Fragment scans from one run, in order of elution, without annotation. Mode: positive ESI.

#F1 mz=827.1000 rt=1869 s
(405.1653; 25)
(410.8281; 33)
(431.1252; 28)
(476.1017; 35)
(489.0292; 23)
(507.2516; 31)
(581.3234; 56)
(582.7958; 23)
(653.4374; 28)
(682.4974; 18)
(752.5815; 18)
(755.7365; 17)
(771.4269; 18)
(780.7532; 28)
(781.4244; 17)
(782.4392; 77)
(808.3983; 66)
(809.1978; 100)

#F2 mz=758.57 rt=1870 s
(362.1095; 37)
(458.5491; 34)
(487.2945; 58)
(536.1346; 30)
(570.4731; 39)
(613.5721; 52)
(639.5846; 59)
(690.0073; 39)
(698.0703; 40)
(701.3469; 56)
(709.4705; 67)
(714.3190; 86)
(715.2205; 45)
(723.1647; 48)
(730.4248; 100)
(739.7172; 63)
(740.7674; 77)
(741.3132; 94)

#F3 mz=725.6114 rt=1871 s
(311.7454; 10)
(334.1617; 10)
(430.1834; 10)
(430.9973; 100)
(438.2111; 9)
(445.2031; 9)
(449.1339; 19)
(471.9520; 16)
(550.9227; 14)
(555.3148; 9)
(587.5009; 10)
(624.3864; 9)
(653.0607; 9)
(657.4054; 10)
(679.7324; 30)
(697.3851; 23)
(707.4915; 47)
(708.1553; 10)

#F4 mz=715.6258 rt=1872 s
(255.2556; 25)
(325.9884; 31)
(343.3886; 51)
(371.2525; 27)
(478.4048; 29)
(521.5285; 55)
(569.1433; 39)
(583.4111; 28)
(588.6442; 29)
(595.0675; 40)
(641.2200; 25)
(657.3430; 32)
(669.4272; 29)
(671.1905; 72)
(679.5349; 24)
(682.8721; 58)
(697.2134; 100)
(698.1801; 70)

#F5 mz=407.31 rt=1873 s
(225.0892; 9)
(247.1767; 13)
(269.2453; 8)
(303.1291; 13)
(335.0647; 8)
(339.1217; 24)
(347.1665; 9)
(348.1078; 20)
(361.1397; 26)
(362.0725; 10)
(363.1766; 33)
(364.2758; 18)
(365.0325; 21)
(366.4259; 12)
(379.1134; 21)
(380.2842; 27)
(389.1957; 100)
(390.0911; 74)

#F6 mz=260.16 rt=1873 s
(187.1479; 13)
(200.0213; 34)
(201.0779; 29)
(202.0957; 25)
(204.1759; 14)
(214.1188; 24)
(215.1414; 28)
(216.1210; 28)
(217.1055; 28)
(218.0923; 24)
(230.2623; 23)
(231.0845; 19)
(232.1401; 43)
(241.0757; 16)
(242.1172; 100)
(243.2383; 36)
(244.1679; 21)
(245.1000; 19)

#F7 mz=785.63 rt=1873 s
(392.2917; 22)
(393.3437; 24)
(419.1086; 30)
(438.2504; 16)
(489.1057; 25)
(502.4135; 17)
(506.7281; 15)
(507.3355; 16)
(612.9821; 24)
(683.2010; 33)
(701.5205; 15)
(717.5921; 26)
(725.8099; 18)
(727.4510; 63)
(739.1581; 18)
(741.3544; 17)
(743.2623; 100)
(767.2676; 69)

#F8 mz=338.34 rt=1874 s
(135.0831; 5)
(212.1841; 6)
(240.2390; 12)
(268.2264; 6)
(279.0486; 5)
(280.1842; 6)
(282.1502; 9)
(292.1789; 6)
(293.1557; 10)
(294.1549; 9)
(295.2180; 6)
(296.2080; 12)
(303.3476; 70)
(310.1258; 8)
(311.1083; 8)
(320.2605; 31)
(321.2516; 100)
(324.0812; 7)

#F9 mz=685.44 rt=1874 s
(427.2770; 33)
(481.2146; 37)
(525.2065; 32)
(553.3104; 36)
(569.5402; 59)
(597.5554; 78)
(599.9274; 34)
(614.2496; 48)
(617.0350; 44)
(623.3097; 36)
(624.4471; 35)
(625.2637; 85)
(626.9332; 47)
(641.3870; 90)
(657.2485; 49)
(666.5135; 90)
(667.4832; 100)
(668.4145; 49)

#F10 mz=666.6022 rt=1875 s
(220.1358; 25)
(300.0570; 22)
(425.4160; 31)
(497.1296; 25)
(505.3988; 21)
(514.5224; 52)
(530.1707; 38)
(575.4101; 23)
(602.4628; 39)
(620.1654; 30)
(621.9012; 32)
(622.4728; 21)
(623.3342; 27)
(631.1768; 29)
(639.7034; 23)
(648.3970; 41)
(649.1434; 100)
(656.8067; 23)

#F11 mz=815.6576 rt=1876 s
(398.1851; 29)
(453.2022; 13)
(502.0613; 11)
(524.2286; 11)
(585.4078; 15)
(611.3084; 14)
(662.1231; 16)
(683.2300; 10)
(707.9457; 15)
(725.5104; 21)
(757.4785; 100)
(769.0820; 18)
(771.2618; 9)
(773.3311; 25)
(774.0807; 14)
(774.9734; 23)
(797.4375; 29)
(799.3297; 21)

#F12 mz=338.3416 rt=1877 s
(156.1033; 5)
(254.2202; 8)
(268.1674; 7)
(269.2837; 7)
(280.2575; 5)
(282.1894; 6)
(293.1406; 6)
(294.2269; 9)
(295.1073; 6)
(296.2217; 5)
(297.1296; 7)
(303.2559; 16)
(304.2142; 46)
(311.0169; 9)
(312.2903; 9)
(321.1943; 50)
(322.2312; 100)
(324.1389; 5)

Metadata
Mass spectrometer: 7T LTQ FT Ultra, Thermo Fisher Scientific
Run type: pooled QC
Method: reverse phase LC, positive ESI, FT-ICR
Title: MetaboLights MTBLS281 - GNPS Sponge exhalent seawater contains a unique chemical profile of dissolved organic matter
